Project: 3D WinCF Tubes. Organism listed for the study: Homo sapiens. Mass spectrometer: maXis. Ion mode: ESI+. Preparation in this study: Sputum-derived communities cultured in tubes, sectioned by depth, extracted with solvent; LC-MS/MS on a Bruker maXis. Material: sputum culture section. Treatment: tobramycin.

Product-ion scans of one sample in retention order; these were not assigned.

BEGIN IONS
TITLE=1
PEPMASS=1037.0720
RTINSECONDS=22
116.070 100
117.073 6
175.120 9
176.122 4
194.035 4
717.171 4
760.928 4
840.705 6
901.693 4
912.253 5
922.007 58
922.217 4
923.016 16
924.006 7
END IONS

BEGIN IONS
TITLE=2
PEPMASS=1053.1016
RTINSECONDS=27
170.058 10
172.062 9
175.119 10
220.031 6
265.256 8
296.073 7
491.239 6
614.643 7
646.579 7
686.585 7
773.305 7
922.004 100
923.006 31
946.466 7
END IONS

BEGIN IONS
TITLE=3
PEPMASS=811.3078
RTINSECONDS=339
184.069 6
184.172 6
185.090 5
207.997 5
425.135 100
425.203 6
426.138 24
427.137 16
445.931 5
457.894 5
590.815 6
606.965 6
707.077 5
730.843 5
END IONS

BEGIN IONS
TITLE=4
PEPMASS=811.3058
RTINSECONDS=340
109.102 11
116.001 11
184.069 11
266.041 11
322.879 11
334.901 11
355.886 13
409.165 12
423.073 12
425.137 100
426.144 13
427.129 29
484.852 11
599.359 11
END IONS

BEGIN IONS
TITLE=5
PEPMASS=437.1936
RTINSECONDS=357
70.920 8
108.087 12
120.092 14
135.078 8
145.046 10
209.128 7
229.144 11
231.123 9
243.096 7
264.276 12
280.911 8
292.785 9
428.726 11
437.191 100
END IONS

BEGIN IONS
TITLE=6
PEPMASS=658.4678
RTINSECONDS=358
107.089 7
242.287 13
243.137 9
244.220 9
244.263 100
245.266 17
269.022 7
308.759 7
316.962 7
344.891 9
360.110 8
362.910 8
386.831 7
568.006 8
END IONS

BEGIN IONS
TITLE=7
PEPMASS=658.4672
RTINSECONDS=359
119.088 9
242.279 11
244.263 100
245.266 33
260.157 10
271.133 10
272.103 11
286.298 11
368.346 11
405.238 10
417.319 10
437.191 13
437.259 9
482.798 9
END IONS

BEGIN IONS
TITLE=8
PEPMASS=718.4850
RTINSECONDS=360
199.115 8
302.266 7
304.284 100
304.326 10
305.285 14
306.293 12
308.295 8
387.149 7
437.194 19
489.249 10
495.004 8
517.798 7
654.856 7
661.286 8
END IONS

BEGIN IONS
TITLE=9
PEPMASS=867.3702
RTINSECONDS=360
231.161 13
361.012 7
365.244 8
437.191 15
450.920 7
453.169 100
453.820 8
454.174 21
455.166 12
605.542 7
627.017 7
673.013 7
800.422 8
809.627 7
END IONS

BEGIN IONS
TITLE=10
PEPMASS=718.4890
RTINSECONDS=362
111.112 15
155.105 17
260.878 15
302.263 14
304.286 100
305.289 15
306.305 17
331.212 15
414.846 15
437.196 52
438.204 33
484.327 15
543.147 15
712.824 16
END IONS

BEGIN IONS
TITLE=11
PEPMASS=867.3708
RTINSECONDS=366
453.167 100
454.170 25
455.169 14
456.170 4
END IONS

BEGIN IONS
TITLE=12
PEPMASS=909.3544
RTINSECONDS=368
184.069 6
296.696 6
437.193 100
437.259 7
437.442 7
438.195 33
438.303 6
439.197 13
491.129 8
495.145 16
497.154 17
499.170 13
509.138 8
596.112 6
END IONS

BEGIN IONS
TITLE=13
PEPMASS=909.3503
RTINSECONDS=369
176.073 15
303.102 10
437.191 100
437.255 21
438.196 31
438.270 10
471.529 13
491.136 11
495.150 14
496.123 10
497.165 11
514.190 11
770.280 10
787.087 12
END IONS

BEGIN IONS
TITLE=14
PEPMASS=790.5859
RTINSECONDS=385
117.091 51
175.131 45
176.136 12
177.135 11
184.071 100
185.076 14
233.177 44
291.214 17
367.262 11
373.191 11
528.797 13
605.546 57
691.962 11
790.590 20
END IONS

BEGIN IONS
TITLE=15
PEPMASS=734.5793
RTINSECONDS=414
127.057 14
140.062 14
167.975 12
175.143 14
184.075 100
185.075 16
218.008 12
275.187 13
446.910 12
485.255 16
524.278 18
544.338 14
591.533 15
643.289 12
END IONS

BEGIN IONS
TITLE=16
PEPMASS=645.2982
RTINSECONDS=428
102.066 14
124.928 12
261.264 13
286.990 65
350.127 12
353.281 13
370.004 13
465.235 100
465.288 11
466.243 43
468.986 11
526.866 11
532.342 11
645.293 31
END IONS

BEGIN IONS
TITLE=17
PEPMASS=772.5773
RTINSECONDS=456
126.130 14
157.126 21
159.122 14
184.074 100
200.948 13
216.169 21
269.231 15
275.138 14
338.351 15
389.275 14
429.385 14
434.239 14
453.380 13
725.549 14
END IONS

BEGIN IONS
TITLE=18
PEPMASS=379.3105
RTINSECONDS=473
80.944 9
104.058 8
111.033 12
182.086 11
183.081 15
184.074 25
195.088 19
195.107 10
196.774 10
254.135 9
264.274 8
321.234 9
377.303 15
379.313 100
END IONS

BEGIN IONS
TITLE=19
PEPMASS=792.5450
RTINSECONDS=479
105.137 5
109.098 5
121.102 5
158.806 5
184.073 100
185.078 7
185.108 5
186.077 6
208.075 5
605.548 19
606.550 13
645.318 5
788.620 5
789.614 8
END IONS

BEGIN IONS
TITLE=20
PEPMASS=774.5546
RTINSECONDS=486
125.000 8
184.073 100
184.114 11
185.078 16
186.077 8
222.887 8
249.132 8
407.197 8
474.335 8
591.530 11
629.548 9
633.591 17
634.598 9
741.441 8
END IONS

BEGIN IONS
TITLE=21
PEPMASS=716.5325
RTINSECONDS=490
86.098 12
89.057 17
123.115 19
133.089 19
177.111 12
184.074 66
306.281 26
355.253 11
503.307 22
573.492 12
575.502 100
576.508 33
577.511 39
578.516 12
END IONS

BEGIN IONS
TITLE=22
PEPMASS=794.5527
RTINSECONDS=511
146.983 28
184.073 100
185.081 24
186.075 20
269.173 25
277.209 22
341.313 19
495.405 30
535.433 39
606.551 37
607.553 21
608.550 17
617.512 36
738.548 18
END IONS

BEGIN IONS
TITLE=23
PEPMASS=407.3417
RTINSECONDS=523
93.067 8
103.032 9
135.112 7
182.078 8
183.081 9
184.074 28
191.990 8
195.096 12
249.253 9
264.119 8
264.267 13
265.269 15
370.356 8
407.340 100
END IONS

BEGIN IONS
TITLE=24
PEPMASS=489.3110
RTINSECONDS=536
91.053 10
140.065 9
165.051 10
200.053 16
232.091 8
234.137 10
251.140 9
307.104 12
347.269 8
363.177 15
423.319 9
477.289 10
487.325 9
489.312 100
END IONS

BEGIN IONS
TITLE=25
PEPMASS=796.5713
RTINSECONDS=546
125.030 13
132.064 12
184.073 100
341.302 11
389.308 10
558.567 11
611.471 10
613.492 15
617.542 12
618.575 10
682.476 17
727.587 14
737.472 20
738.460 13
END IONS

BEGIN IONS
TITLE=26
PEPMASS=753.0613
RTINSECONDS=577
117.090 66
146.983 35
175.133 80
184.074 100
215.145 64
233.175 64
291.219 36
349.249 35
407.296 67
572.473 40
695.461 63
697.464 35
697.504 42
749.626 60
END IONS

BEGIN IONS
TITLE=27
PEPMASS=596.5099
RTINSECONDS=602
89.058 21
98.103 12
133.086 18
135.101 12
211.099 11
237.118 13
269.196 12
299.061 12
309.322 32
310.309 100
311.317 21
327.333 35
355.375 12
577.589 12
END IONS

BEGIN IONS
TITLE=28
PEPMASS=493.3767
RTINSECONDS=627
124.089 7
230.966 8
253.043 31
294.318 8
309.104 22
310.113 11
336.796 10
365.166 19
405.326 100
406.333 33
433.319 45
451.332 25
452.337 7
453.333 7
END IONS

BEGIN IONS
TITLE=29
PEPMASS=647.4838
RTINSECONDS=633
70.912 12
98.982 13
197.147 11
264.269 28
265.270 23
282.271 19
299.307 12
314.272 12
335.219 27
602.623 21
633.638 12
645.465 23
645.619 11
647.481 100
END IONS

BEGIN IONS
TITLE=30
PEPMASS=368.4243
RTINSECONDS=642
93.071 12
97.105 14
109.101 10
124.094 18
129.106 7
184.086 12
206.984 8
261.088 11
288.026 9
324.326 10
325.220 7
332.353 9
366.309 11
368.423 100
END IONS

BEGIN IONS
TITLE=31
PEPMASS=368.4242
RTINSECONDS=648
108.085 12
109.098 10
124.090 19
139.877 16
153.018 13
173.094 11
174.998 14
183.986 16
324.319 19
325.329 12
366.145 10
366.221 13
366.316 10
368.423 100
END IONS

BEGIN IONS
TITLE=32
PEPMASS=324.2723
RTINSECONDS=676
99.013 13
100.020 12
100.119 10
112.020 13
127.043 10
157.068 10
191.108 11
197.106 12
210.078 11
225.080 15
240.134 10
282.156 12
285.156 10
324.272 100
END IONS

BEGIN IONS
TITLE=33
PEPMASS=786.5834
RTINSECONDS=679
87.042 44
124.083 18
125.095 17
157.119 26
184.072 100
203.127 17
224.162 18
256.826 17
290.723 17
311.213 17
605.537 19
647.534 21
784.581 38
786.591 39
END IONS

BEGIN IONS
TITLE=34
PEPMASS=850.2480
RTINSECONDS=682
223.062 25
281.053 24
355.068 100
356.072 58
359.026 30
371.100 59
372.101 50
429.074 29
446.130 25
597.488 28
667.637 28
684.661 27
721.480 26
780.544 38
END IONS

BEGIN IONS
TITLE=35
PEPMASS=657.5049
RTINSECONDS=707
107.957 15
127.113 13
137.007 14
176.063 13
198.866 12
216.919 14
226.951 13
265.255 12
281.296 14
283.272 13
314.273 12
339.287 22
655.497 16
657.511 100
END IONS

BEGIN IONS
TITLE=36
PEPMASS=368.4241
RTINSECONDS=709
46.043 12
70.072 10
121.066 11
133.103 10
147.117 15
149.017 10
151.143 12
159.996 10
163.142 11
175.033 10
296.102 11
324.330 24
325.332 11
368.424 100
END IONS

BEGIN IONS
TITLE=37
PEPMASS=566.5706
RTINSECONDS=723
89.058 17
163.111 15
281.302 16
282.278 100
283.281 22
299.301 25
310.310 66
319.186 16
326.307 16
327.335 20
407.153 17
564.125 16
564.510 18
566.572 15
END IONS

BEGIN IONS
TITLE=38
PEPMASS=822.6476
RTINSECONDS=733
87.097 17
146.983 13
162.052 17
264.265 13
268.867 15
355.221 12
390.848 13
415.350 13
509.399 14
509.462 13
517.452 13
707.552 14
820.339 14
822.646 100
END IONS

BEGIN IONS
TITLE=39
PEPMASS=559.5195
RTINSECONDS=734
151.145 17
162.049 17
179.168 19
219.924 17
258.129 16
269.232 16
325.324 18
421.233 15
490.469 22
515.313 21
556.583 16
557.586 21
557.621 16
559.517 100
END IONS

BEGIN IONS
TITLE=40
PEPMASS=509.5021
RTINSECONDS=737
107.967 13
117.090 18
142.947 12
176.068 28
194.020 13
226.215 16
253.265 19
254.248 100
255.254 22
271.277 23
281.290 18
282.280 88
283.280 38
299.301 16
END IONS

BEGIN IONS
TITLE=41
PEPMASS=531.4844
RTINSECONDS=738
89.059 11
103.969 8
135.009 9
151.072 8
158.966 11
162.994 8
227.199 10
239.023 8
244.892 11
274.265 9
282.273 8
283.264 8
528.547 9
531.487 100
END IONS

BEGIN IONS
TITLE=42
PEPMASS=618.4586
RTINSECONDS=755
80.948 17
109.119 17
171.050 18
238.255 14
313.279 15
316.185 14
457.453 16
531.064 16
533.917 15
542.532 16
560.501 100
561.504 32
615.583 18
616.583 34
END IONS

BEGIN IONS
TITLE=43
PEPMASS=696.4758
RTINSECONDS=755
87.041 7
109.096 6
113.062 8
115.081 7
119.083 7
175.126 6
200.118 7
439.324 7
560.500 100
561.504 36
562.512 14
566.554 6
693.610 11
694.635 9
END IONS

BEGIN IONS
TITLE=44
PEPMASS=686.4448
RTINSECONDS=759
87.043 13
186.128 17
190.078 14
221.138 12
359.025 14
430.099 13
430.222 12
549.485 12
560.499 100
561.505 54
564.687 17
600.992 15
632.566 14
684.598 12
END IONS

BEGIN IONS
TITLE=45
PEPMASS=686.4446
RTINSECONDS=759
89.056 11
131.036 10
145.085 10
151.145 11
206.115 13
264.287 12
352.419 11
395.182 10
560.499 100
561.503 34
562.502 17
601.143 12
619.512 22
644.556 12
END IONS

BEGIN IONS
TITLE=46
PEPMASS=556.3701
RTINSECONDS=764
89.058 66
90.972 60
117.090 59
177.111 66
191.088 73
217.084 65
226.952 70
253.262 72
255.239 69
283.274 62
283.322 100
327.198 75
330.297 68
554.559 96
END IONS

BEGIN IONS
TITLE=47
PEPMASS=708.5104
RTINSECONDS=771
184.074 31
239.137 17
256.942 16
327.087 16
461.462 19
465.053 17
495.270 57
496.272 30
551.326 100
552.336 43
591.501 16
607.390 51
608.388 73
663.457 75
END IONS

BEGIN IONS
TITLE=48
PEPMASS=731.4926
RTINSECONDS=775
87.046 12
184.073 7
189.072 8
590.508 7
591.489 9
591.562 7
607.392 8
685.441 14
686.441 100
686.581 8
687.441 90
687.540 7
688.452 18
689.436 9
END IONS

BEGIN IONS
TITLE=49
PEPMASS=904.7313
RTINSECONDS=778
238.104 13
241.101 11
242.285 100
243.287 14
244.178 16
244.229 10
244.285 11
247.161 13
305.994 11
341.306 10
607.388 19
663.451 11
664.462 15
739.465 12
END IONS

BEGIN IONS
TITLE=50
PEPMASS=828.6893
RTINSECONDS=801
86.096 6
184.011 7
184.072 100
258.915 7
259.891 6
264.268 20
399.258 6
447.159 6
545.787 6
551.505 11
558.863 6
579.536 6
632.626 7
766.561 6
END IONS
